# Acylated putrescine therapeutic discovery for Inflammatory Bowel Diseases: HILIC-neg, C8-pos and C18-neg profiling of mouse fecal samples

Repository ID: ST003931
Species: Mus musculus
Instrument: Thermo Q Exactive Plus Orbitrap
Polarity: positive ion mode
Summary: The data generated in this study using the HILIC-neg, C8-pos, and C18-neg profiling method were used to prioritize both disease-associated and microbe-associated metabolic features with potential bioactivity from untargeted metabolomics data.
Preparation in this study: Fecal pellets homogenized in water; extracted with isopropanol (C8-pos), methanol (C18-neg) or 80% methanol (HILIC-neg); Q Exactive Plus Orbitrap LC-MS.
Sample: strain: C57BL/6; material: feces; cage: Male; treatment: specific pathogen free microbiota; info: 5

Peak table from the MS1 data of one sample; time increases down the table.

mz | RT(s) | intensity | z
542.284 | 223 | 8.0e5 | -
497.332 | 223 | 4.9e5 | -
390.358 | 223 | 2.7e5 | -
377.280 | 223 | 8.8e5 | 1
615.339 | 223 | 2.9e5 | 1
253.216 | 223 | 2.5e5 | -
519.314 | 223 | 1.0e6 | 1
382.258 | 223 | 4.3e5 | -
573.328 | 223 | 2.6e5 | -
280.188 | 224 | 1.5e6 | 1
395.290 | 224 | 1.4e6 | 1
417.273 | 224 | 6.8e5 | -
242.175 | 224 | 5.5e5 | -
383.267 | 224 | 3.3e5 | -
277.143 | 224 | 2.8e5 | -
401.278 | 224 | 1.2e6 | 1
585.328 | 224 | 8.9e5 | 1
548.325 | 224 | 6.1e5 | -
405.263 | 224 | 3.0e5 | -
597.328 | 224 | 1.4e6 | 1
619.310 | 224 | 5.2e5 | 1
543.290 | 224 | 2.7e5 | 1
428.301 | 224 | 1.3e6 | 1
339.178 | 225 | 4.9e5 | -
602.411 | 225 | 1.5e6 | 1
359.182 | 225 | 1.3e6 | 1
355.246 | 225 | 1.1e6 | 1
553.295 | 225 | 3.9e5 | -
573.292 | 225 | 3.8e5 | 1
554.342 | 225 | 3.2e5 | -
376.342 | 225 | 2.5e5 | -
646.437 | 225 | 9.7e5 | 1
223.064 | 225 | 5.5e5 | -
613.301 | 225 | 4.5e5 | 1
533.326 | 225 | 9.3e5 | 1
531.330 | 225 | 4.9e5 | 1
399.322 | 225 | 4.4e5 | -
491.312 | 225 | 2.5e5 | 1
383.327 | 226 | 1.6e6 | 1
317.172 | 226 | 9.8e5 | 1
690.463 | 226 | 6.8e5 | 1
619.338 | 226 | 3.8e5 | -
456.285 | 226 | 3.3e5 | -
516.299 | 226 | 3.3e5 | -
553.338 | 226 | 8.6e5 | -
569.334 | 226 | 5.8e5 | -
376.261 | 226 | 3.1e5 | -
397.306 | 226 | 4.6e5 | -
422.171 | 226 | 3.5e5 | -
398.275 | 226 | 3.5e5 | -
227.164 | 226 | 2.9e5 | -
571.349 | 226 | 2.6e5 | -
253.141 | 226 | 2.5e5 | -
414.321 | 226 | 7.0e5 | -
586.380 | 226 | 2.6e5 | -
227.201 | 227 | 4.5e5 | -
510.257 | 227 | 1.3e6 | 1
353.247 | 227 | 7.2e5 | 1
447.272 | 227 | 6.1e5 | -
602.307 | 227 | 6.0e5 | -
295.190 | 227 | 2.9e5 | -
283.189 | 227 | 2.5e5 | -
359.327 | 227 | 4.8e5 | -
624.289 | 227 | 3.4e5 | -
380.225 | 227 | 3.3e5 | 1
994.523 | 228 | 5.3e5 | 1
906.497 | 228 | 4.6e5 | 1
919.522 | 228 | 3.5e5 | -
299.221 | 228 | 3.0e5 | -
934.492 | 228 | 2.8e5 | 1
928.479 | 228 | 2.5e5 | -
413.266 | 228 | 1.5e6 | 1
442.316 | 228 | 7.2e5 | -
243.195 | 228 | 6.6e5 | -
242.284 | 228 | 6.4e5 | -
914.566 | 228 | 6.0e5 | 1
490.282 | 228 | 4.9e5 | -
285.206 | 228 | 4.7e5 | -
527.198 | 228 | 3.6e5 | -
309.205 | 228 | 3.5e5 | -
511.234 | 228 | 3.0e5 | -
471.347 | 228 | 2.9e5 | -
514.292 | 228 | 2.7e5 | -
570.384 | 228 | 2.7e5 | -
482.330 | 228 | 1.4e6 | 1
253.180 | 228 | 6.3e5 | -
533.216 | 228 | 3.6e5 | -
480.314 | 228 | 6.5e5 | -
273.206 | 228 | 3.7e5 | -
487.305 | 228 | 2.9e5 | -
429.261 | 229 | 1.4e6 | 1
243.159 | 229 | 4.7e5 | -
237.185 | 229 | 3.7e5 | -
225.149 | 229 | 3.6e5 | -
329.172 | 229 | 8.0e5 | 1
388.306 | 229 | 3.6e5 | -
492.331 | 229 | 3.1e5 | -
239.201 | 229 | 2.7e5 | -
307.190 | 229 | 8.8e5 | 1
318.300 | 229 | 5.0e5 | -
